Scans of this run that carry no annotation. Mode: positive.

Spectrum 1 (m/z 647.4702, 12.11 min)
# m/z (Th)	Height
115.0779	0.09
140.0297	0.11
146.0992	0.09
147.0618	0.09
153.1006	0.09
157.1010	0.10
158.9641	0.11
163.1017	0.08
165.0904	0.09
167.1399	0.08
173.0765	0.09
175.1309	0.18
200.8621	0.08
204.0978	0.09
217.1089	0.09
366.7100	0.09
389.2531	0.09
410.2713	0.09
477.2928	0.10
478.7661	0.08
499.7993	0.08
505.3492	0.08
505.7896	0.08
507.2793	0.09
512.2201	0.10
539.7529	0.10
563.3666	0.12
564.3265	0.17
564.3596	0.09
579.8539	0.10
582.3311	0.08
593.3480	0.10
603.3251	0.09
614.2424	0.10
645.0798	0.11
647.4708	1.00

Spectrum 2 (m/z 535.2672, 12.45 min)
# m/z (Th)	Height
111.1203	0.05
195.0721	0.05
195.1084	0.05
204.0148	0.05
223.1001	0.05
223.1357	0.06
242.9025	0.09
254.0976	0.04
256.1486	0.05
268.9385	0.04
271.1192	0.08
282.9577	0.07
284.9794	0.06
290.9437	0.05
294.2443	0.05
309.9523	0.05
312.1548	0.08
325.2258	0.05
330.1481	0.05
387.8958	0.05
389.0239	0.05
403.2299	0.06
431.1463	0.08
433.1006	0.06
435.2532	0.08
436.2564	0.05
447.2174	0.09
448.2209	0.08
461.2342	0.06
462.2448	0.08
506.2313	0.07
507.2716	0.22
532.4008	0.05
533.2532	0.05
533.3782	0.05
535.2657	1.00

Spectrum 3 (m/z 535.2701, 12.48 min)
# m/z (Th)	Height
133.0990	0.09
135.0923	0.09
151.1518	0.09
200.0367	0.09
208.0157	0.11
209.0462	0.09
221.1373	0.09
268.9424	0.09
274.9274	0.09
291.9151	0.09
296.9718	0.09
303.2334	0.10
312.9668	0.11
316.9785	0.11
320.9617	0.09
322.9697	0.11
345.2015	0.09
360.0041	0.10
365.1592	0.10
395.0724	0.17
416.2847	0.10
431.1031	0.11
435.2555	0.16
447.2255	0.18
449.0920	0.12
461.2351	0.15
462.2560	0.09
463.2843	0.11
471.1555	0.10
483.9040	0.09
493.9823	0.09
506.2196	0.09
507.2767	0.28
508.2783	0.19
533.3798	0.18
535.2722	1.00

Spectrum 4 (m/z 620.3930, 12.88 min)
# m/z (Th)	Height
103.0390	0.07
139.0774	0.07
163.0952	0.07
164.9536	0.07
207.9877	0.09
248.9831	0.09
267.9410	0.12
287.9465	0.08
289.9422	0.08
301.1414	0.08
309.9487	0.07
329.9558	0.09
331.9486	0.08
333.9353	0.10
334.9313	0.08
336.9460	0.09
345.9852	0.08
351.9506	0.25
352.9350	0.08
353.9548	0.08
354.9756	0.07
371.9673	0.07
393.9680	0.19
395.9580	0.12
413.9723	0.42
414.9738	0.07
415.9705	0.19
416.0411	0.07
455.9837	0.23
475.9893	0.21
477.9829	0.35
478.9850	0.08
506.3440	0.08
540.0020	1.00
541.0007	0.11
558.0149	0.23

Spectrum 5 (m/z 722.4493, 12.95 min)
# m/z (Th)	Height
97.0621	0.44
103.0376	0.53
117.0902	0.54
126.9448	0.33
131.0672	0.39
133.0868	0.33
147.0658	0.37
155.1034	0.28
175.1300	0.45
177.1076	0.26
209.1062	0.26
215.1440	0.25
221.1210	0.28
245.1566	0.27
256.1579	0.25
318.1490	0.26
322.8282	0.27
352.6923	0.41
389.1955	0.25
393.2101	0.26
407.2349	0.26
410.2580	0.41
439.2507	0.46
440.2365	0.33
451.2064	0.29
453.2687	0.26
488.3050	0.27
490.2968	0.27
499.7832	0.26
521.7947	0.25
543.8632	0.26
570.4454	0.28
644.8794	0.25
653.4230	0.32
682.9294	0.26
722.4510	1.00

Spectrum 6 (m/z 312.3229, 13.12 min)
# m/z (Th)	Height
109.0992	0.10
111.1182	0.12
121.0226	0.08
123.0427	0.16
128.9821	0.07
129.0702	0.11
136.9671	0.09
138.0626	0.12
139.1156	0.09
141.1274	0.10
145.0601	0.12
149.0211	0.09
159.0146	0.08
159.1199	0.09
164.0417	0.10
164.8702	0.10
170.9954	0.10
175.1479	0.08
176.0962	0.07
185.0919	0.08
185.9884	0.12
186.8699	0.10
194.9917	0.10
199.8793	0.11
204.1368	0.08
207.1154	0.11
227.1054	0.07
228.1640	0.11
230.9015	0.08
242.8624	0.08
257.1200	0.10
265.2018	0.07
295.1658	0.10
310.3080	0.21
310.3710	0.11
312.3236	1.00

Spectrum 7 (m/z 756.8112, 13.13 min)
# m/z (Th)	Height
117.0892	0.64
144.0730	0.60
151.0663	0.67
158.0810	0.41
166.1308	0.46
175.1314	0.65
197.1125	0.71
202.1056	0.41
215.1676	0.67
233.1723	0.46
235.1154	0.42
254.1389	0.58
291.2144	0.53
320.6751	0.48
333.1492	1.00
407.1863	0.56
419.0164	0.36
433.7550	0.37
440.2497	0.44
466.7195	0.35
475.2651	0.48
491.2884	0.48
540.8459	0.42
569.2985	0.43
652.3880	0.39
679.4589	0.40
697.4031	0.40
701.7694	0.38
706.4901	0.36
725.4481	0.37
732.9225	0.36
737.1475	0.35
738.1732	0.38
738.9835	0.36
753.7378	0.39
756.8198	0.87

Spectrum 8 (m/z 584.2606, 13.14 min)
# m/z (Th)	Height
227.1163	0.04
269.1042	0.02
271.1075	0.02
271.1425	0.02
286.1303	0.19
287.1337	0.05
297.1227	0.03
299.1383	1.00
300.1406	0.19
301.1462	0.03
584.2578	0.05

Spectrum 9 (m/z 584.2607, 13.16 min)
# m/z (Th)	Height
227.1169	0.04
269.1043	0.03
271.1063	0.02
271.1417	0.03
286.1296	0.22
287.1324	0.05
297.1211	0.07
299.1382	1.00
300.1405	0.19
301.1472	0.02
584.2575	0.05

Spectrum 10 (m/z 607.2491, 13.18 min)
# m/z (Th)	Height
144.0843	0.12
175.1278	0.23
195.0665	0.11
204.1429	0.11
248.1005	0.11
249.0919	0.14
263.1143	0.16
264.1170	0.18
275.1136	0.20
277.1291	0.23
278.1366	0.11
287.1343	0.11
296.1910	0.13
308.1129	0.23
308.1492	0.11
309.1196	1.00
310.1192	0.25
311.1276	0.13
315.1143	0.15
319.0986	0.22
321.1182	0.81
322.1213	0.21
323.1306	0.22
361.1267	0.13
381.0438	0.11
381.2106	0.11
415.9051	0.13
451.2064	0.14
468.2707	0.11
513.9921	0.11
533.2138	0.29
565.8596	0.11
591.2265	0.16
605.2368	0.41
605.2912	0.12
607.2498	0.26

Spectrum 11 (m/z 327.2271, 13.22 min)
# m/z (Th)	Height
98.0948	0.07
103.0723	0.08
107.0861	0.07
121.1013	0.10
122.1082	0.07
123.1174	0.10
128.1074	0.07
135.1167	0.07
137.1040	0.07
140.0712	0.07
150.1284	0.08
159.1471	0.07
162.1172	0.10
163.1491	0.12
171.0340	0.07
172.1718	0.08
173.1487	0.07
186.2157	0.07
187.1663	0.07
192.8792	0.07
194.8109	0.07
213.1221	0.08
214.0926	0.07
215.1438	0.07
233.8940	0.12
237.1583	0.07
243.8852	0.11
256.2624	0.10
284.2981	0.12
285.2717	0.07
286.2958	0.07
301.2303	0.07
311.9321	0.07
325.2108	0.08
325.3615	0.07
327.2286	1.00

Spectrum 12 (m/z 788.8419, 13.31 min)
# m/z (Th)	Height
97.0654	0.45
103.0393	0.51
115.0751	0.78
121.0879	0.43
151.0643	0.73
158.0754	0.39
173.0780	0.58
173.1120	0.62
175.0948	0.60
175.1309	0.53
180.0880	0.38
233.1731	1.00
235.1171	0.67
239.1175	0.39
261.1414	0.45
371.1901	0.44
410.7479	0.39
477.2621	0.61
479.2466	0.58
521.2858	0.41
563.3223	0.38
563.3848	0.56
565.8350	0.38
571.8701	0.38
577.3527	0.39
594.3663	0.55
607.3831	0.45
621.3884	0.43
623.3615	0.39
641.3749	0.38
657.3611	0.48
698.3964	0.43
713.3821	0.38
739.4429	0.50
753.4645	0.38
755.4354	0.49

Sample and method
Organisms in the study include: Homo sapiens, Rattus norvegicus
Acquired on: maXis
Preparation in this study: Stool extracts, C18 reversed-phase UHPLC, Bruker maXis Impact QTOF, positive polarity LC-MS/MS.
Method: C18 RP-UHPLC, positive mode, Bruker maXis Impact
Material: stool
Title: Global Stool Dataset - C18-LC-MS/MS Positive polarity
